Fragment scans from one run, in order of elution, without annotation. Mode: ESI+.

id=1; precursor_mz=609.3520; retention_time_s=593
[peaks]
303.135	0.336
303.147	1.000
304.152	0.049
360.305	0.058
440.009	0.050
499.753	0.105
551.364	0.041
590.672	0.048

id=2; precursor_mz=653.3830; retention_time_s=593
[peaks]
184.079	0.106
217.150	0.146
267.165	0.115
311.155	0.164
347.164	1.000
347.188	0.218
348.183	0.128
398.012	0.106
505.315	0.119
541.273	0.119
574.082	0.124
609.372	0.128
612.396	0.128
644.387	0.177

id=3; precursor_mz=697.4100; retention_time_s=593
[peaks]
183.096	0.143
371.241	0.123
377.033	0.147
391.187	1.000
391.204	0.562
407.288	0.131
426.654	0.135
455.177	0.198
487.338	0.115
568.740	0.131
585.310	0.170
603.369	0.155
610.292	0.163
654.346	0.202

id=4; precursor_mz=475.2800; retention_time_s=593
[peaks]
89.058	0.333
114.060	0.444
117.087	0.407
160.077	0.457
214.927	0.531
250.125	0.555
259.129	0.321
267.162	0.284
299.198	0.284
352.137	0.308
375.291	0.444
422.224	0.321
457.306	0.778
458.294	1.000

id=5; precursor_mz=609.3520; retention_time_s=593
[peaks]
155.087	0.173
177.122	0.217
243.068	0.178
252.201	0.167
285.807	0.217
303.141	1.000
304.143	0.446
406.219	0.156
423.170	0.184
429.788	0.156
446.274	0.312
507.257	0.596
537.153	0.234
569.341	0.234

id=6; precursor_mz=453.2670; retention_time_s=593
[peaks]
100.113	0.044
101.097	0.060
111.041	0.092
111.053	0.057
128.072	0.083
128.079	0.044
208.201	0.052
210.144	0.137
210.157	0.148
308.301	0.090
346.096	0.070
371.166	1.000
372.316	0.054
390.293	0.052

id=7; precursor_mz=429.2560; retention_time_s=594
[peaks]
201.205	0.222
205.163	0.261
212.149	0.232
249.139	0.299
276.128	0.232
301.966	0.251
303.185	0.299
343.222	0.261
346.988	0.261
347.254	0.232
371.275	1.000
371.292	0.884
402.266	0.232
411.278	0.608

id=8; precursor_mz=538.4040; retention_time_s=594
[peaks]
121.070	0.694
168.150	0.532
225.119	0.468
227.206	0.645
337.217	0.484
353.130	0.532
356.312	0.484
395.267	0.613
403.137	0.581
424.276	0.549
442.122	0.484
458.080	0.532
458.210	0.790
498.248	1.000

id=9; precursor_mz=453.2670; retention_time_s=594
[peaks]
97.101	0.068
100.113	0.061
128.071	0.086
210.154	0.143
233.183	0.075
308.289	0.090
308.301	0.078
326.304	0.068
337.207	0.058
371.163	1.000
372.163	0.099
372.190	0.105
412.242	0.111
413.205	0.138

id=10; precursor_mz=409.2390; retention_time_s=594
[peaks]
69.073	0.796
81.071	0.469
85.030	0.510
181.120	0.653
231.123	0.551
254.978	0.469
263.084	0.428
305.095	0.551
318.066	0.469
322.351	0.428
376.882	0.490
386.889	0.531
391.255	0.510
409.234	1.000

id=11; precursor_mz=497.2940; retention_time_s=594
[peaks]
115.110	0.845
133.090	0.437
141.071	0.465
218.176	0.465
347.225	0.437
369.142	0.437
371.174	0.676
375.150	0.833
415.216	0.395
417.179	0.648
419.282	0.437
436.244	1.000
452.955	0.549
456.255	0.465

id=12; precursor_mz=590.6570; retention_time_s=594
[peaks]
133.088	0.500
205.035	0.545
239.078	0.545
297.241	0.681
339.135	1.000
421.132	0.522
443.266	0.864
452.898	0.636
481.304	0.568
505.323	0.568
533.195	0.545
572.458	0.614
573.327	0.750
573.398	0.545

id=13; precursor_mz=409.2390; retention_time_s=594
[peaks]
131.052	0.459
143.094	0.672
210.194	0.885
223.056	0.443
251.197	0.443
253.162	0.508
258.229	0.492
272.852	1.000
279.223	0.508
281.147	0.426
310.180	0.558
361.316	0.591
369.236	0.787
391.235	0.607

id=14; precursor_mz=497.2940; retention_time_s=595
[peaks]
117.094	0.482
207.095	0.464
228.771	0.447
242.128	0.464
266.109	0.447
270.147	0.714
305.202	0.464
307.066	0.714
312.148	1.000
353.206	0.536
367.221	0.572
377.157	0.625
456.211	0.661
480.286	0.589

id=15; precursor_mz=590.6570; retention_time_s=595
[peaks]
143.085	0.522
284.987	0.543
323.225	0.935
358.188	0.587
361.218	0.522
418.127	0.848
422.129	0.892
463.157	0.479
494.328	1.000
509.241	0.935
545.204	0.630
549.254	0.913
573.193	0.543
574.801	0.543

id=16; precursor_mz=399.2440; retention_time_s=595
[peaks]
133.061	0.533
175.115	0.734
179.072	0.533
180.964	0.622
200.872	0.600
215.097	0.600
273.136	0.556
291.196	0.756
302.751	1.000
309.088	0.533
314.270	0.622
358.190	0.734
359.205	0.622

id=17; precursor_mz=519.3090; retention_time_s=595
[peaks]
284.005	0.848
302.953	0.544
316.989	0.544
331.247	0.652
331.279	0.544
336.189	0.544
345.296	0.739
357.157	1.000
359.231	0.522
427.784	0.630
438.153	0.848
448.394	0.674
476.340	0.630
479.288	0.652

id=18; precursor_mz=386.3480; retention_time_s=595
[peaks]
183.064	0.043
280.272	0.041
285.149	0.041
304.301	1.000
305.309	0.194
345.260	0.080

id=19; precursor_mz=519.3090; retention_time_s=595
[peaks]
133.090	0.545
209.047	0.325
245.188	0.494
275.181	0.338
327.299	0.325
378.133	0.351
384.745	0.636
401.207	0.325
415.230	0.455
430.682	0.455
431.310	0.753
468.306	1.000
473.181	0.468
476.267	0.351

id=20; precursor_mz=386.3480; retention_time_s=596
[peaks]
120.977	0.042
167.048	0.041
222.181	0.048
225.117	0.055
253.134	0.050
278.138	0.041
286.895	0.045
304.301	1.000
305.306	0.150
305.901	0.128
345.134	0.133
345.186	0.071
345.241	0.087

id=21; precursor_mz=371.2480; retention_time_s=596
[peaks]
79.055	0.514
119.083	0.576
123.111	0.473
210.069	0.576
214.122	0.679
237.090	0.720
244.064	0.658
245.117	0.946
272.091	0.905
280.117	0.679
289.155	0.473
312.930	0.494
330.142	0.535
331.207	1.000

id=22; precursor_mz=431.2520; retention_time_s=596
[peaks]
140.067	0.646
156.019	0.500
187.085	0.958
188.985	0.583
206.195	0.604
241.076	0.562
305.065	0.521
315.197	0.979
321.244	0.938
325.117	0.771
328.891	0.521
391.223	0.959
413.080	1.000
417.148	0.521

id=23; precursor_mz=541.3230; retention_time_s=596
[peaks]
89.059	0.690
117.090	0.761
118.100	0.437
133.085	0.747
141.098	0.535
141.165	0.845
143.820	0.620
318.253	0.705
371.817	0.409
385.986	0.437
442.799	0.550
474.726	1.000
514.130	0.550
533.348	0.578

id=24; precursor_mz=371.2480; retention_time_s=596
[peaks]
209.055	0.653
218.118	0.577
234.187	1.000
251.066	0.653
252.105	0.730
267.129	0.596
274.226	0.538
290.152	0.634
306.772	0.750
330.212	0.788
330.248	0.558
331.200	0.692
354.237	0.807
366.417	0.692

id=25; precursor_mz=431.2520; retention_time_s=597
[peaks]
135.114	0.556
137.097	0.622
217.125	0.578
222.192	0.955
235.112	0.889
257.160	0.955
263.103	0.734
264.244	1.000
305.170	0.822
311.303	0.978
344.341	0.622
349.023	0.578
350.288	0.911
371.166	0.734

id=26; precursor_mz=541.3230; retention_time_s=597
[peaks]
172.189	1.000
202.115	0.563
205.093	0.833
339.155	0.708
341.186	0.708
351.163	0.625
358.284	0.625
371.157	0.771
377.154	0.958
412.098	0.563
421.311	0.979
481.444	0.833
499.249	0.729
519.820	0.583

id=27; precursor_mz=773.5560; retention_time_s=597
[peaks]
59.051	0.079
99.078	0.112
117.090	1.000
159.143	0.073
175.133	0.951
216.133	0.047
233.173	0.329
234.177	0.079
291.213	0.112
299.258	0.047
309.226	0.059
408.301	0.051
523.111	0.089
739.947	0.059

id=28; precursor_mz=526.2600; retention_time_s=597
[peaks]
112.122	0.363
125.057	0.738
133.095	0.363
230.103	0.375
341.225	0.913
377.225	0.375
393.232	0.412
405.132	0.525
409.763	0.500
429.506	0.438
437.236	0.412
478.283	0.412
479.254	0.763
509.347	1.000

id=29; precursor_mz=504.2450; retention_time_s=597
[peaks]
155.072	0.382
231.104	0.633
243.120	0.515
273.103	0.382
333.086	0.500
423.308	0.485
424.148	0.721
457.158	0.485
458.295	0.559
459.231	1.000
459.253	0.530
464.269	0.779
469.209	0.485
486.396	0.412

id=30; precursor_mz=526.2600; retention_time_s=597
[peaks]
103.045	0.965
156.080	0.464
192.100	0.589
207.065	0.500
287.146	0.464
315.185	0.446
332.168	0.428
340.060	1.000
371.169	0.589
383.196	0.625
417.712	0.607
439.209	0.446
442.287	0.536
496.431	0.536

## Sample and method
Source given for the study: cover crops
Preparation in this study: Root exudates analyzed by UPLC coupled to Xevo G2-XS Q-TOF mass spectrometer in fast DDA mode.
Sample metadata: material: root exudate
Dataset: CoverCrop RootExudates LCMS/MS DDA
MassIVE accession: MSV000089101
